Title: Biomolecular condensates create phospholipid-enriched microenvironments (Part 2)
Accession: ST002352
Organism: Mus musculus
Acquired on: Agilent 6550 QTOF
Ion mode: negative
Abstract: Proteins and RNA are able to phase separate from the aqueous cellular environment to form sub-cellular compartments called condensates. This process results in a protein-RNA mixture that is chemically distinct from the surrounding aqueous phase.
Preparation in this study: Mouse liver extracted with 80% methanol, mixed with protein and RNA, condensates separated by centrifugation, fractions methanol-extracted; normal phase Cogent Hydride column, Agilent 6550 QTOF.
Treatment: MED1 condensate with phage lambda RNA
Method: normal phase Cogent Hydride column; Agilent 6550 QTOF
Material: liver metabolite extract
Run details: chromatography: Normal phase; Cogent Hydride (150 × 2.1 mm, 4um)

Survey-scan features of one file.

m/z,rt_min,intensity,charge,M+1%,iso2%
101.024,1.91,1.9e4,-,-,-
675.032,1.91,1.9e4,1,62,-
472.029,1.91,1.6e4,-,-,-
365.008,1.91,1.5e4,-,-,-
236.003,1.91,1.5e4,-,-,-
445.007,1.91,1.3e4,-,-,-
443.011,1.91,1.3e4,-,-,-
603.016,1.91,1.2e4,-,-,-
350.011,1.91,1.2e4,-,-,-
383.045,1.91,1.2e4,-,-,-
368.008,1.91,1.1e4,-,-,-
252.015,1.93,4.0e4,-,-,-
196.905,1.93,2.3e4,-,-,-
320.995,1.93,2.1e4,-,-,-
192.912,1.93,2.0e4,-,-,-
135.971,1.93,1.6e4,-,-,-
182.000,1.93,1.5e4,-,-,-
247.001,1.93,1.4e4,-,-,-
307.079,1.93,1.3e4,-,-,-
632.088,1.93,1.2e4,-,-,-
352.050,1.93,1.2e4,-,-,-
473.027,1.95,4.1e4,1,38,-
209.029,1.95,2.4e4,-,-,-
337.004,1.95,1.5e4,-,-,-
643.020,1.95,1.3e4,-,-,-
272.883,1.96,2.1e4,-,-,-
304.028,1.96,1.9e4,-,-,-
483.014,1.96,1.4e4,-,-,-
439.009,1.96,1.4e4,-,-,-
279.018,1.96,1.2e4,-,-,-
209.935,1.98,2.6e4,-,-,-
352.008,1.98,1.6e4,-,-,-
364.008,1.98,1.4e4,-,-,-
284.016,1.98,1.1e4,-,-,-
312.010,1.98,1.1e4,-,-,-
705.023,1.98,1.1e4,-,-,-
659.055,2.00,1.7e4,-,-,-
453.003,2.00,1.5e4,-,-,-
631.088,2.00,1.3e4,-,-,-
525.018,2.00,1.3e4,-,-,-
434.013,2.00,1.2e4,-,-,-
484.011,2.00,1.2e4,-,-,-
206.017,2.00,1.2e4,-,-,-
653.024,2.00,1.1e4,-,-,-
725.024,2.00,1.0e4,-,-,-
660.040,2.01,2.2e4,-,-,-
429.012,2.01,1.5e4,-,-,-
402.010,2.01,1.4e4,-,-,-
647.025,2.01,1.2e4,-,-,-
456.013,2.01,1.1e4,-,-,-
355.004,2.03,1.6e4,-,-,-
100.961,2.03,1.3e4,-,-,-
507.017,2.03,1.2e4,-,-,-
259.002,2.04,2.8e4,-,-,-
335.060,2.04,2.1e4,-,-,-
385.003,2.04,1.9e4,-,-,-
200.989,2.04,1.8e4,-,-,-
508.040,2.04,1.7e4,-,-,-
551.015,2.04,1.6e4,-,-,-
471.008,2.04,1.4e4,-,-,-
621.027,2.04,1.3e4,-,-,-
370.008,2.04,1.3e4,-,-,-
498.020,2.04,1.3e4,-,-,-
715.027,2.04,1.2e4,-,-,-
679.024,2.04,1.1e4,-,-,-
464.017,2.04,1.0e4,-,-,-
242.989,2.06,2.6e4,-,-,-
220.028,2.06,2.3e4,-,-,-
319.001,2.06,1.6e4,-,-,-
300.011,2.06,1.3e4,-,-,-
527.011,2.06,1.3e4,-,-,-
320.005,2.06,1.2e4,-,-,-
294.987,2.08,3.2e4,-,-,-
307.003,2.08,1.6e4,-,-,-
421.005,2.08,1.4e4,-,-,-
207.000,2.08,1.4e4,-,-,-
329.154,2.08,1.2e4,-,-,-
645.086,2.09,2.5e4,-,-,-
373.007,2.09,2.2e4,-,-,-
146.989,2.09,2.1e4,-,-,-
265.148,2.09,1.8e4,-,-,-
289.000,2.09,1.7e4,-,-,-
225.001,2.09,1.6e4,-,-,-
250.998,2.09,1.4e4,-,-,-
607.021,2.09,1.4e4,-,-,-
457.011,2.09,1.3e4,-,-,-
577.017,2.09,1.3e4,-,-,-
301.006,2.09,1.2e4,-,-,-
396.012,2.09,1.2e4,-,-,-
366.014,2.09,1.2e4,-,-,-
257.000,2.09,1.1e4,-,-,-
261.016,2.09,1.1e4,-,-,-
244.989,2.11,3.9e4,-,-,-
204.993,2.11,2.0e4,-,-,-
236.999,2.11,1.4e4,-,-,-
394.011,2.11,1.4e4,-,-,-
219.998,2.11,1.4e4,-,-,-
374.013,2.11,1.3e4,-,-,-
196.986,2.11,1.2e4,-,-,-
431.087,2.11,1.2e4,-,-,-
